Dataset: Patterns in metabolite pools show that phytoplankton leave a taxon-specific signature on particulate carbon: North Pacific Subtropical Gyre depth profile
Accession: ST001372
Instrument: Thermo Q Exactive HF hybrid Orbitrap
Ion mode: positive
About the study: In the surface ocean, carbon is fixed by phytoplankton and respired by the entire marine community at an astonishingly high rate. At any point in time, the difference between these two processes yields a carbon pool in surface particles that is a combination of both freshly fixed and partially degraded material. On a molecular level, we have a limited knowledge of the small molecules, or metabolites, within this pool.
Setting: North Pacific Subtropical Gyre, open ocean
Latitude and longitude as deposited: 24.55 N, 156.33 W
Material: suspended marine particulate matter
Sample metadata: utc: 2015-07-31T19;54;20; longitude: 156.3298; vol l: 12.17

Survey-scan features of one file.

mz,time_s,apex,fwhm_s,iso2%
198.011,498,1.2e5,384,-
140.021,498,9.8e4,340,-
322.243,499,2.6e4,6,-
199.988,500,2.7e5,2,-
156.991,500,9.8e4,8,-
91.030,500,4.4e4,3,-
272.259,500,3.2e4,3,-
97.102,501,3.5e4,3,-
203.201,502,3.2e5,3,-
185.190,502,1.2e5,3,-
141.047,502,1.2e5,2,-
223.163,502,8.5e4,21,-
116.053,502,6.8e4,22,-
183.136,502,3.3e4,18,-
183.989,502,3.0e4,6,-
216.096,502,4.3e4,24,-
358.274,502,3.1e4,3,-
233.154,503,2.6e4,3,-
344.259,503,2.9e4,3,-
91.030,504,4.4e4,3,-
98.014,504,4.7e4,310,-
111.021,505,2.3e5,10,-
217.122,505,5.4e4,3,-
415.233,505,4.5e4,2,-
297.149,505,3.6e4,3,-
235.133,505,3.6e4,3,-
315.159,505,3.3e5,2,-
152.995,505,2.0e5,509,-
367.212,505,5.9e4,3,-
238.597,505,4.5e4,2,-
385.223,505,2.6e4,2,-
268.189,506,3.5e4,5,-
273.254,506,2.8e5,7,-
234.204,506,2.5e5,6,-
129.128,506,6.6e4,4,-
91.030,506,4.9e4,2,-
174.602,506,3.3e4,6,-
229.180,506,8.8e4,7,-
95.086,506,8.5e4,9,-
141.047,507,2.1e5,2,-
127.039,507,2.1e5,2,-
193.159,507,1.8e5,7,-
175.148,507,1.3e5,7,-
127.050,507,1.2e5,2,-
109.102,507,8.4e4,9,-
111.541,507,6.3e4,30,-
126.055,507,4.2e4,4,-
105.045,507,3.9e4,84,-
110.060,507,2.9e4,2,-
99.045,507,2.7e4,3,-
141.984,507,2.7e4,11,-
199.988,507,2.6e5,14,-
211.170,507,1.6e5,7,-
178.991,508,4.9e4,540,-
123.046,508,3.4e4,19,-
91.030,508,4.2e4,2,-
156.991,508,9.9e4,15,-
167.999,509,6.2e4,447,-
103.032,509,3.2e4,209,-
333.206,509,3.7e4,7,-
123.046,509,3.1e4,3,-
316.249,510,2.7e4,3,-
415.212,510,3.8e4,4,-
155.994,511,1.4e5,516,-
141.984,511,2.9e4,9,-
187.615,511,4.9e4,3,-
528.375,511,3.6e4,5,-
185.190,511,2.8e4,3,-
297.149,511,2.7e4,3,-
213.196,511,3.1e5,2,-
167.102,511,1.3e5,3,-
173.167,511,6.1e4,3,-
351.217,511,4.6e4,3,-
276.015,511,4.2e4,6,-
271.003,511,3.2e4,9,-
99.014,511,3.1e4,4,-
440.286,512,7.2e4,5,-
157.029,512,4.7e4,228,-
269.211,512,3.9e4,10,-
209.190,512,1.7e5,3,-
191.180,512,5.4e4,3,-
250.217,512,4.0e4,3,-
258.207,513,3.4e4,2,-
240.196,513,3.3e4,2,-
183.989,513,2.7e4,9,-
199.170,514,1.3e5,4,-
111.117,514,7.5e4,4,-
349.195,514,5.1e4,3,-
328.165,514,3.3e4,3,-
372.191,514,2.8e4,3,-
372.275,514,3.8e4,3,-
371.185,514,2.8e4,3,-
401.306,514,2.5e4,7,-
348.259,515,4.4e4,7,-
284.041,515,4.3e4,11,-
111.021,515,2.2e5,2,-
255.123,516,5.0e4,3,-
343.227,516,3.8e4,4,-
356.244,516,2.0e5,3,-
333.167,516,7.6e4,3,-
599.305,516,7.2e4,2,-
593.297,516,5.8e4,3,-
209.117,516,5.2e4,3,-
216.096,516,5.2e4,13,-
237.112,516,4.5e4,3,-
615.279,516,4.1e4,3,-
317.196,516,4.0e4,3,-
293.175,516,3.6e4,6,-
610.323,516,3.3e4,3,-
362.254,516,3.0e4,2,-
245.175,517,4.2e4,3,-
365.175,517,2.8e4,2,-
209.190,517,2.1e5,3,-
191.180,517,6.3e4,3,-
250.217,517,4.8e4,3,-
153.128,517,4.5e4,8,-
135.117,517,3.7e4,4,-
111.021,518,2.2e5,3,-
406.223,518,3.7e4,3,-
378.192,518,3.3e4,3,-
343.154,518,4.0e4,3,-
216.095,519,4.5e4,6,-
347.186,519,4.0e4,3,-
357.169,519,3.0e4,2,-
435.238,519,3.4e4,4,-
331.248,519,2.7e4,3,-
111.021,520,2.3e5,2,-
343.296,520,2.1e5,3,-
91.030,520,4.5e4,4,-
240.232,520,3.6e4,3,-
201.589,520,1.2e5,2,-
396.275,520,6.4e4,3,-
433.223,520,5.2e4,4,-
181.076,520,5.1e4,3,-
373.201,520,3.6e4,6,-
123.046,520,3.4e4,13,-
369.228,520,2.8e4,3,-
351.217,521,1.0e5,3,-
181.123,521,9.7e4,4,-
291.123,521,4.5e4,3,-
241.144,521,2.8e4,4,-
216.096,521,4.8e4,8,-
111.021,522,2.1e5,4,-
277.180,522,4.7e4,3,-
255.196,523,2.6e4,5,-
166.159,523,2.5e4,3,-
156.991,523,9.7e4,12,-
167.070,524,8.9e4,17,-
195.994,524,6.5e4,509,-
432.239,524,5.7e4,3,-
387.181,524,5.2e4,3,-
373.165,524,2.7e4,3,-
404.207,524,2.6e4,3,-
323.222,525,2.5e4,3,-
111.021,526,2.2e5,6,-
351.217,526,4.6e4,3,-
229.180,526,3.6e4,3,-
396.275,527,8.3e4,3,-
333.206,527,5.6e4,3,-
368.244,527,4.6e4,2,-
91.030,527,4.5e4,4,-
345.170,527,4.4e4,3,-
123.046,527,3.3e4,4,-
305.211,527,3.1e4,3,-
195.102,527,1.9e5,17,-
199.988,528,2.6e5,3,-
286.311,528,3.1e4,3,-
213.185,528,3.6e4,3,-
141.984,528,2.7e4,12,-
305.192,528,2.8e4,98,-
241.180,529,4.3e4,4,-
111.021,530,2.1e5,3,-
216.096,530,3.9e4,4,-
91.030,531,4.8e4,4,-
253.216,531,3.4e4,7,-
199.988,531,2.5e5,6,-
271.227,531,4.2e4,8,-
334.274,532,3.2e4,3,-
111.021,532,2.0e5,4,-
277.180,533,4.2e4,3,-
295.191,533,3.3e4,3,-
91.030,533,5.2e4,6,-
371.222,533,5.0e4,3,-
351.217,534,1.7e5,2,-
396.275,534,6.9e4,3,-
333.206,534,4.7e4,3,-
267.159,534,3.3e4,3,-
287.201,534,2.5e4,3,-
99.014,534,2.5e4,5,-
191.180,535,5.1e4,6,-
135.117,535,3.0e4,9,-
309.170,535,4.0e4,3,-
271.097,536,2.6e4,3,-
156.991,536,9.1e4,3,-
307.227,536,2.9e4,3,-
199.988,537,2.4e5,2,-
127.039,537,1.3e5,2,-
359.243,537,2.3e5,3,5
193.102,537,2.0e5,3,-
313.179,537,1.3e5,3,-
